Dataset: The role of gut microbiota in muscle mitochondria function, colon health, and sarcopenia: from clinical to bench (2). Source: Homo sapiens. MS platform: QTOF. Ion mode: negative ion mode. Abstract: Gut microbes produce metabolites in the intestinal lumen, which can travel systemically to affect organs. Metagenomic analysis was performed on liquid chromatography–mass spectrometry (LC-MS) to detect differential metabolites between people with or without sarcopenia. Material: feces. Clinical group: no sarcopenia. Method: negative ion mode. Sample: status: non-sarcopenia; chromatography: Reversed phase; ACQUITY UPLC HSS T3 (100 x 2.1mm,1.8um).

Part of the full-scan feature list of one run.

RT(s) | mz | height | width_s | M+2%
414 | 470.275 | 5.2e4 | 3 | 3
414 | 61.989 | 1.1e4 | 4 | -
414 | 492.256 | 3.2e3 | 4 | -
414 | 837.547 | 2.6e3 | 3 | 12
414 | 568.120 | 2.4e3 | 4 | 105
414 | 799.570 | 1.8e3 | 3 | -
414 | 877.511 | 7.2e3 | 3 | 30
414 | 391.284 | 3.9e3 | 4 | -
415 | 469.226 | 7.9e4 | 4 | -
421 | 471.242 | 1.5e5 | 5 | 3
421 | 493.222 | 2.4e3 | 5 | -
421 | 556.218 | 1.3e3 | 7 | -
425 | 391.285 | 3.6e4 | 3 | 3
425 | 451.306 | 2.0e4 | 3 | 4
425 | 427.261 | 1.3e4 | 3 | 26
425 | 783.576 | 1.1e4 | 2 | 10
425 | 552.125 | 1.5e3 | 3 | 94
425 | 476.261 | 1.3e3 | 3 | -
427 | 629.305 | 1.5e3 | 7 | -
427 | 593.332 | 7.7e3 | 5 | -
427 | 656.327 | 3.1e3 | 5 | -
429 | 595.348 | 5.3e3 | 4 | -
429 | 658.342 | 2.5e3 | 4 | -
430 | 627.293 | 1.6e3 | 4 | -
430 | 591.317 | 9.6e3 | 4 | -
430 | 654.312 | 3.4e3 | 4 | -
430 | 589.301 | 2.3e3 | 5 | -
430 | 153.868 | 1.5e3 | 15 | -
431 | 293.175 | 1.5e3 | 4 | -
433 | 267.123 | 3.3e3 | 3 | -
434 | 389.269 | 1.1e4 | 3 | -
435 | 225.926 | 1.6e3 | 20 | -
436 | 427.215 | 3.4e3 | 5 | -
436 | 157.123 | 1.8e3 | 29 | -
438 | 215.165 | 6.3e3 | 22 | -
439 | 243.899 | 3.5e3 | 12 | -
439 | 209.949 | 4.7e3 | 10 | -
441 | 213.150 | 1.5e3 | 38 | -
442 | 576.213 | 7.4e3 | 3 | 6
442 | 513.218 | 6.2e3 | 3 | -
443 | 589.234 | 2.0e3 | 3 | -
445 | 573.240 | 5.0e4 | 3 | 4
447 | 454.279 | 2.8e3 | 3 | -
447 | 391.285 | 5.8e4 | 4 | 2
447 | 427.261 | 1.3e4 | 4 | 24
447 | 783.575 | 4.8e3 | 3 | 12
447 | 589.234 | 4.6e3 | 3 | 9
447 | 454.203 | 1.4e3 | 3 | -
449 | 451.305 | 2.0e3 | 3 | -
450 | 389.268 | 3.9e3 | 3 | -
450 | 449.289 | 1.7e3 | 3 | -
452 | 391.285 | 5.3e4 | 3 | 2
452 | 783.575 | 5.5e3 | 2 | 12
452 | 552.124 | 1.6e3 | 4 | 100
453 | 427.261 | 1.8e4 | 3 | 25
454 | 493.223 | 4.9e3 | 14 | -
454 | 556.218 | 2.0e3 | 15 | -
454 | 471.243 | 5.6e5 | 8 | 5
454 | 437.240 | 1.2e4 | 3 | 3
454 | 61.989 | 1.1e4 | 5 | -
454 | 846.492 | 8.6e3 | 3 | 14
454 | 410.220 | 2.4e3 | 3 | 29
455 | 943.489 | 5.2e3 | 5 | 18
455 | 374.243 | 1.6e3 | 3 | -
455 | 965.470 | 4.3e3 | 6 | 19
458 | 424.246 | 2.9e3 | 3 | -
459 | 389.269 | 3.0e4 | 3 | -
459 | 779.544 | 2.9e3 | 2 | 16
459 | 425.246 | 2.2e3 | 3 | 25
459 | 449.290 | 1.8e3 | 4 | -
459 | 557.244 | 2.1e4 | 3 | 4
459 | 620.239 | 3.0e3 | 3 | -
461 | 157.123 | 3.1e3 | 3 | -
463 | 529.212 | 1.5e3 | 3 | -
464 | 313.238 | 4.9e3 | 3 | -
465 | 436.336 | 1.8e3 | 4 | -
467 | 387.253 | 1.6e3 | 3 | -
468 | 420.251 | 2.2e3 | 3 | -
470 | 313.238 | 4.4e3 | 3 | -
472 | 171.139 | 2.4e3 | 25 | -
472 | 389.269 | 2.0e3 | 3 | -
473 | 209.949 | 6.7e3 | 15 | 15
474 | 245.895 | 1.9e3 | 21 | -
475 | 229.181 | 4.9e3 | 26 | -
475 | 146.966 | 1.4e3 | 36 | -
475 | 618.223 | 4.7e3 | 3 | -
476 | 227.165 | 1.4e3 | 31 | -
478 | 576.213 | 1.6e3 | 3 | -
478 | 513.218 | 1.6e3 | 3 | -
479 | 438.261 | 1.9e4 | 4 | 2
480 | 446.139 | 2.7e3 | 3 | -
480 | 451.305 | 3.3e3 | 3 | -
480 | 391.284 | 3.0e3 | 3 | -
480 | 500.127 | 2.1e3 | 3 | 35
480 | 527.146 | 1.4e3 | 3 | -
481 | 450.261 | 3.2e3 | 3 | -
481 | 427.261 | 1.5e3 | 3 | -
483 | 243.899 | 5.9e3 | 21 | -
487 | 391.285 | 2.5e4 | 3 | 3
487 | 451.305 | 1.4e4 | 3 | 4
487 | 783.576 | 1.1e4 | 2 | 9
487 | 427.261 | 1.0e4 | 3 | 26
487 | 476.262 | 1.3e3 | 3 | -
489 | 438.262 | 9.2e4 | 3 | 2
489 | 877.529 | 4.8e3 | 2 | 9
489 | 538.186 | 2.8e3 | 4 | -
489 | 241.216 | 2.2e3 | 4 | -
489 | 523.238 | 1.7e3 | 4 | -
491 | 529.213 | 5.2e3 | 3 | 6
491 | 592.208 | 3.2e3 | 3 | -
491 | 394.181 | 2.4e3 | 3 | -
493 | 185.154 | 1.8e3 | 16 | -
494 | 209.949 | 4.7e3 | 4 | -
494 | 541.161 | 3.4e3 | 3 | -
494 | 243.196 | 2.2e3 | 17 | -
494 | 453.230 | 1.5e3 | 5 | -
496 | 449.243 | 1.4e3 | 4 | 41
497 | 604.226 | 1.7e3 | 4 | -
497 | 391.285 | 1.2e5 | 4 | 2
497 | 805.557 | 3.8e3 | 3 | 12
498 | 783.577 | 1.9e5 | 3 | 8
498 | 427.262 | 1.0e5 | 4 | 23
498 | 491.210 | 5.0e4 | 3 | 6
498 | 454.280 | 2.1e4 | 4 | 3
498 | 61.989 | 1.3e4 | 5 | -
498 | 476.262 | 3.9e3 | 4 | -
498 | 115.921 | 2.8e3 | 6 | -
498 | 489.213 | 1.4e3 | 2 | -
498 | 161.914 | 1.9e3 | 6 | -
499 | 434.267 | 1.6e4 | 3 | -
499 | 781.559 | 1.6e3 | 3 | -
500 | 425.245 | 2.3e3 | 3 | -
500 | 452.264 | 1.8e3 | 3 | -
501 | 536.261 | 2.4e4 | 3 | 12
501 | 389.269 | 4.2e3 | 3 | -
501 | 472.312 | 3.2e3 | 4 | 34
501 | 436.337 | 1.5e5 | 3 | 6
501 | 499.332 | 7.0e4 | 3 | 6
501 | 873.679 | 1.9e4 | 2 | 33
501 | 550.328 | 2.6e3 | 4 | 12
501 | 521.313 | 2.4e3 | 4 | 16
506 | 209.949 | 2.6e3 | 4 | -
506 | 185.154 | 2.0e3 | 17 | -
507 | 464.277 | 1.4e3 | 3 | -
508 | 422.267 | 2.4e4 | 3 | 2
508 | 118.919 | 3.3e3 | 121 | -
509 | 576.214 | 2.8e4 | 3 | 4
509 | 513.218 | 1.5e4 | 3 | 6
509 | 613.142 | 3.9e3 | 3 | 12
509 | 627.210 | 3.0e3 | 3 | -
509 | 549.194 | 1.8e3 | 3 | 37
511 | 243.196 | 2.5e3 | 19 | -
514 | 452.277 | 2.1e3 | 4 | -
515 | 209.949 | 3.4e3 | 9 | -
517 | 245.895 | 1.5e3 | 13 | -
518 | 243.899 | 4.4e3 | 13 | -
520 | 484.131 | 2.6e3 | 3 | 28
520 | 511.150 | 1.7e3 | 3 | -
521 | 452.278 | 7.0e4 | 4 | 2
521 | 905.561 | 4.3e3 | 3 | 8
521 | 552.201 | 3.8e3 | 4 | 8
521 | 255.232 | 1.7e3 | 4 | -
521 | 537.254 | 1.4e3 | 5 | -
522 | 61.989 | 4.8e3 | 6 | -
522 | 509.135 | 3.1e3 | 3 | -
522 | 446.140 | 2.2e3 | 3 | -
523 | 597.148 | 3.2e3 | 3 | 11
523 | 611.215 | 2.0e3 | 3 | -
524 | 560.219 | 1.9e4 | 3 | 4
524 | 497.223 | 8.4e3 | 3 | 5
524 | 533.200 | 2.4e3 | 3 | 39
526 | 448.282 | 1.4e4 | 4 | 3
527 | 271.227 | 3.2e3 | 3 | -
529 | 239.066 | 1.6e3 | 5 | -
532 | 455.247 | 1.3e5 | 6 | 3
532 | 477.228 | 2.0e3 | 8 | -
533 | 540.222 | 1.4e3 | 9 | -
533 | 525.166 | 2.4e3 | 3 | -
537 | 199.170 | 1.5e3 | 39 | -
539 | 478.292 | 1.3e3 | 4 | -
542 | 436.282 | 2.2e4 | 4 | 3
542 | 536.206 | 1.6e3 | 4 | -
551 | 114.934 | 1.9e3 | 175 | -
551 | 209.948 | 2.1e3 | 12 | 20
552 | 146.966 | 1.4e3 | 90 | -
555 | 466.292 | 2.4e3 | 3 | -
555 | 297.243 | 4.7e3 | 3 | -
556 | 116.928 | 5.2e4 | 175 | -
557 | 375.289 | 7.3e3 | 3 | 4
557 | 117.929 | 5.2e3 | 181 | -
559 | 462.297 | 1.6e3 | 9 | -
576 | 205.159 | 2.3e3 | 3 | -
580 | 281.247 | 1.6e3 | 11 | -
585 | 411.266 | 3.8e3 | 3 | 30
585 | 475.213 | 1.3e3 | 2 | -
585 | 375.290 | 1.4e4 | 4 | 3
585 | 99.926 | 1.0e4 | 191 | -
585 | 751.585 | 6.2e3 | 3 | 11
585 | 435.310 | 3.6e3 | 4 | -
591 | 384.235 | 1.4e3 | 4 | -
